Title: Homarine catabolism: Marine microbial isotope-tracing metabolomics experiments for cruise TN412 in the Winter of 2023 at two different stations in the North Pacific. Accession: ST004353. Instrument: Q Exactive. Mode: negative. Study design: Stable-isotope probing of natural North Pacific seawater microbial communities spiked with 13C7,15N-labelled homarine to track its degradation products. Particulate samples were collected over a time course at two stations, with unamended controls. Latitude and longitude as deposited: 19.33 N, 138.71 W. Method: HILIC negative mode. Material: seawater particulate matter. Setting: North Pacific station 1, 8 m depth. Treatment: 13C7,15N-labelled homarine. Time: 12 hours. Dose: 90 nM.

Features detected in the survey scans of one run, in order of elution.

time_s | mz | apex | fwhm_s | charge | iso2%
1012 | 254.865 | 2.3e4 | 5 | - | -
1013 | 83.024 | 1.8e5 | 5 | - | -
1013 | 107.035 | 1.6e5 | 6 | - | -
1013 | 109.040 | 1.4e5 | 5 | - | -
1013 | 256.236 | 3.8e4 | 70 | - | -
1014 | 132.056 | 9.9e4 | 4 | - | -
1014 | 92.024 | 8.4e4 | 5 | - | -
1014 | 82.029 | 5.4e4 | 14 | - | -
1014 | 90.009 | 4.9e4 | 9 | - | -
1014 | 130.040 | 4.6e4 | 6 | - | -
1014 | 105.045 | 4.0e4 | 16 | - | -
1014 | 157.011 | 3.5e4 | 21 | - | -
1015 | 178.933 | 1.8e4 | 8 | - | -
1016 | 118.926 | 5.0e4 | 32 | - | -
1016 | 203.019 | 3.0e4 | 10 | - | -
1017 | 114.935 | 2.9e4 | 29 | - | -
1018 | 283.629 | 3.3e4 | 22 | - | -
1018 | 87.019 | 2.7e4 | 11 | - | -
1018 | 284.268 | 2.5e4 | 7 | - | -
1020 | 94.029 | 2.3e4 | 9 | - | -
1020 | 235.121 | 2.1e4 | 7 | - | -
1021 | 135.970 | 2.5e4 | 16 | - | -
1022 | 68.013 | 7.3e4 | 19 | - | -
1022 | 120.056 | 5.7e4 | 14 | - | -
1022 | 158.993 | 4.2e4 | 8 | - | -
1022 | 172.916 | 1.7e4 | 11 | - | -
1023 | 114.019 | 2.3e4 | 10 | - | -
1024 | 122.967 | 1.7e5 | 7 | - | -
1024 | 162.959 | 1.6e5 | 4 | - | -
1024 | 224.906 | 1.2e5 | 62 | - | -
1024 | 188.939 | 1.0e5 | 5 | - | -
1024 | 116.959 | 9.7e4 | 7 | - | -
1024 | 80.011 | 8.0e4 | 5 | - | -
1024 | 228.932 | 7.9e4 | 12 | - | -
1024 | 204.913 | 7.9e4 | 4 | - | -
1024 | 264.899 | 6.8e4 | 18 | - | -
1024 | 138.941 | 5.8e4 | 16 | - | -
1024 | 240.880 | 5.0e4 | 44 | - | -
1024 | 228.070 | 3.4e4 | 27 | - | -
1025 | 109.040 | 1.6e5 | 8 | - | -
